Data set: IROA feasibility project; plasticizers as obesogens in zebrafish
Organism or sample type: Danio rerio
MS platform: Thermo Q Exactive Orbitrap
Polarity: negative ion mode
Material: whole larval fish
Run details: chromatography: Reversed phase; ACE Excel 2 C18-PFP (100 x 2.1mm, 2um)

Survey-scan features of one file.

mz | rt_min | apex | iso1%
242.042 | 6.62 | 3.1e4 | -
279.098 | 6.62 | 2.1e4 | -
117.030 | 6.62 | 1.9e4 | -
89.075 | 6.63 | 5.0e4 | -
351.133 | 6.63 | 2.2e4 | -
587.123 | 6.63 | 1.8e4 | -
331.079 | 6.64 | 5.4e4 | 10
100.040 | 6.64 | 3.0e4 | -
88.901 | 6.64 | 2.8e4 | -
198.004 | 6.64 | 2.0e4 | -
92.025 | 6.64 | 9.9e4 | -
153.030 | 6.64 | 5.2e4 | -
355.076 | 6.64 | 3.2e4 | -
222.062 | 6.64 | 2.0e4 | -
246.944 | 6.64 | 1.9e4 | -
105.019 | 6.65 | 2.1e4 | -
199.007 | 6.65 | 3.2e4 | -
217.962 | 6.66 | 1.8e4 | -
438.566 | 6.66 | 1.8e4 | 50
222.096 | 6.68 | 2.7e4 | -
185.057 | 6.68 | 1.9e4 | -
230.114 | 6.68 | 6.1e4 | -
155.991 | 6.68 | 3.9e4 | -
114.019 | 6.69 | 1.4e5 | -
98.024 | 6.69 | 1.2e5 | -
92.025 | 6.69 | 1.2e5 | -
99.019 | 6.69 | 1.0e5 | -
96.009 | 6.69 | 6.5e4 | -
86.024 | 6.69 | 5.7e4 | -
572.114 | 6.69 | 4.5e4 | 28
145.025 | 6.69 | 2.8e4 | -
208.048 | 6.69 | 7.6e4 | -
254.053 | 6.69 | 4.3e4 | -
164.058 | 6.70 | 8.2e4 | -
166.073 | 6.70 | 2.5e4 | -
210.063 | 6.70 | 2.1e4 | -
74.024 | 6.70 | 2.2e4 | -
351.130 | 6.70 | 5.7e4 | -
408.153 | 6.70 | 2.6e4 | 18
91.030 | 6.70 | 2.2e4 | -
92.025 | 6.71 | 1.0e5 | -
241.111 | 6.71 | 3.2e4 | -
310.102 | 6.72 | 4.8e4 | -
302.083 | 6.72 | 2.5e4 | -
89.075 | 6.72 | 5.5e4 | -
99.019 | 6.72 | 9.2e4 | -
88.899 | 6.72 | 5.2e4 | -
183.040 | 6.72 | 2.4e4 | -
144.066 | 6.73 | 4.4e4 | -
88.901 | 6.73 | 2.6e4 | -
219.893 | 6.73 | 1.8e4 | -
126.019 | 6.74 | 4.5e4 | -
128.035 | 6.74 | 3.3e4 | -
187.061 | 6.75 | 3.8e4 | -
255.048 | 6.76 | 2.2e4 | -
143.046 | 6.77 | 5.1e4 | -
243.991 | 6.78 | 3.5e4 | -
241.111 | 6.78 | 3.8e4 | -
310.102 | 6.78 | 2.6e4 | -
184.036 | 6.78 | 1.8e4 | -
563.150 | 6.79 | 3.2e4 | -
178.977 | 6.80 | 2.9e4 | -
99.019 | 6.80 | 9.9e4 | -
97.040 | 6.80 | 5.8e4 | -
92.025 | 6.81 | 9.7e4 | -
159.041 | 6.81 | 2.8e4 | -
88.901 | 6.81 | 2.0e4 | -
112.989 | 6.81 | 3.3e4 | -
89.075 | 6.81 | 4.8e4 | -
246.109 | 6.82 | 8.1e4 | -
92.007 | 6.82 | 7.0e4 | -
530.130 | 6.82 | 2.9e4 | -
229.083 | 6.82 | 2.0e4 | -
258.145 | 6.82 | 2.0e4 | -
238.091 | 6.83 | 2.6e4 | -
196.036 | 6.83 | 1.9e4 | -
187.108 | 6.83 | 5.4e4 | -
99.019 | 6.85 | 8.9e4 | -
123.020 | 6.85 | 8.2e4 | 8
89.024 | 6.85 | 4.0e4 | -
92.025 | 6.86 | 9.5e4 | -
131.046 | 6.86 | 2.1e4 | -
88.899 | 6.87 | 3.6e4 | -
272.124 | 6.87 | 2.7e4 | -
236.042 | 6.87 | 2.9e4 | -
238.058 | 6.88 | 2.3e4 | -
242.114 | 6.88 | 7.2e4 | -
234.096 | 6.89 | 3.9e4 | -
112.989 | 6.89 | 2.7e4 | -
230.114 | 6.90 | 6.0e4 | -
222.096 | 6.90 | 2.3e4 | -
91.030 | 6.90 | 2.0e4 | -
89.076 | 6.90 | 1.9e4 | -
110.025 | 6.91 | 4.6e4 | -
127.040 | 6.91 | 7.3e4 | -
92.025 | 6.92 | 9.1e4 | -
137.036 | 6.92 | 9.8e4 | -
210.052 | 6.92 | 2.2e4 | -
92.007 | 6.93 | 6.8e4 | -
89.075 | 6.93 | 3.0e4 | -
570.134 | 6.94 | 9.1e4 | 30
235.071 | 6.94 | 5.3e4 | -
302.050 | 6.94 | 3.4e4 | -
88.899 | 6.94 | 2.3e4 | -
111.020 | 6.94 | 1.1e5 | -
108.020 | 6.95 | 7.1e4 | -
155.046 | 6.95 | 5.1e4 | -
198.052 | 6.95 | 2.5e4 | -
152.978 | 6.95 | 4.6e4 | -
89.075 | 6.95 | 3.7e4 | -
237.086 | 6.96 | 1.2e5 | -
304.067 | 6.96 | 8.3e4 | 22
88.901 | 6.96 | 2.3e4 | -
293.115 | 6.96 | 8.1e4 | 14
554.139 | 6.97 | 8.1e4 | 26
92.007 | 6.98 | 6.9e4 | -
416.583 | 6.99 | 4.1e4 | -
91.030 | 6.99 | 2.2e4 | -
89.075 | 6.99 | 3.2e4 | -
250.091 | 6.99 | 1.8e4 | -
176.952 | 6.99 | 1.8e4 | -
258.109 | 6.99 | 4.1e4 | -
530.129 | 7.00 | 5.7e4 | 22
384.078 | 7.01 | 1.1e5 | 18
92.025 | 7.01 | 1.0e5 | -
235.071 | 7.01 | 4.3e4 | -
112.989 | 7.01 | 3.6e4 | -
424.041 | 7.01 | 3.0e4 | -
259.129 | 7.01 | 2.6e4 | -
352.043 | 7.01 | 2.4e4 | -
430.059 | 7.01 | 2.0e4 | -
406.061 | 7.01 | 2.0e4 | -
107.025 | 7.02 | 9.4e4 | -
135.020 | 7.02 | 2.3e4 | -
95.025 | 7.03 | 5.2e4 | -
231.087 | 7.03 | 3.0e4 | -
166.051 | 7.03 | 2.6e4 | -
99.019 | 7.03 | 9.1e4 | -
168.041 | 7.03 | 3.7e4 | -
167.032 | 7.04 | 6.2e4 | -
229.002 | 7.04 | 2.5e4 | -
89.024 | 7.05 | 4.0e4 | -
213.038 | 7.05 | 2.6e4 | -
235.020 | 7.05 | 2.0e4 | -
171.012 | 7.05 | 4.9e4 | -
88.901 | 7.05 | 2.4e4 | -
89.075 | 7.07 | 3.1e4 | -
182.057 | 7.07 | 3.4e4 | -
88.899 | 7.07 | 2.7e4 | -
129.056 | 7.09 | 8.4e4 | -
197.043 | 7.09 | 2.3e4 | -
199.007 | 7.10 | 2.3e4 | -
221.093 | 7.10 | 7.2e4 | -
227.104 | 7.11 | 2.0e4 | -
92.007 | 7.12 | 7.0e4 | -
89.010 | 7.12 | 3.4e4 | -
355.162 | 7.13 | 1.9e4 | -
82.029 | 7.14 | 2.8e4 | -
98.036 | 7.14 | 1.9e4 | -
125.036 | 7.15 | 1.4e5 | -
88.983 | 7.15 | 3.7e4 | -
119.025 | 7.16 | 3.6e4 | -
88.966 | 7.16 | 3.3e4 | -
372.902 | 7.16 | 1.8e4 | -
88.899 | 7.17 | 2.6e4 | -
92.007 | 7.18 | 7.0e4 | -
89.075 | 7.18 | 3.3e4 | -
231.087 | 7.19 | 3.3e4 | -
545.126 | 7.19 | 1.4e5 | 22
150.031 | 7.20 | 3.3e4 | -
92.025 | 7.21 | 9.4e4 | -
189.077 | 7.23 | 1.9e4 | -
429.163 | 7.23 | 2.0e4 | -
219.088 | 7.24 | 6.0e4 | 6
310.930 | 7.24 | 4.9e4 | -
859.335 | 7.24 | 2.9e4 | 37
153.020 | 7.24 | 2.6e4 | -
346.163 | 7.24 | 1.9e4 | -
144.066 | 7.24 | 7.3e4 | 11
228.034 | 7.24 | 5.8e4 | 7
89.075 | 7.25 | 2.5e4 | -
92.025 | 7.25 | 9.5e4 | -
95.025 | 7.25 | 5.9e4 | -
226.928 | 7.26 | 2.0e4 | -
92.007 | 7.27 | 6.8e4 | -
316.947 | 7.27 | 2.1e4 | -
129.976 | 7.27 | 2.5e4 | -
84.028 | 7.27 | 2.0e4 | -
99.019 | 7.28 | 8.5e4 | -
201.077 | 7.28 | 2.4e4 | -
231.087 | 7.29 | 3.8e4 | -
114.990 | 7.29 | 2.4e4 | -
245.103 | 7.30 | 5.2e4 | -
189.984 | 7.30 | 1.9e4 | -
96.009 | 7.31 | 4.3e4 | -
162.839 | 7.31 | 3.0e4 | -
673.269 | 7.31 | 7.2e4 | 31
187.061 | 7.31 | 9.5e4 | 8
160.842 | 7.31 | 3.0e4 | -
255.048 | 7.31 | 2.2e4 | -
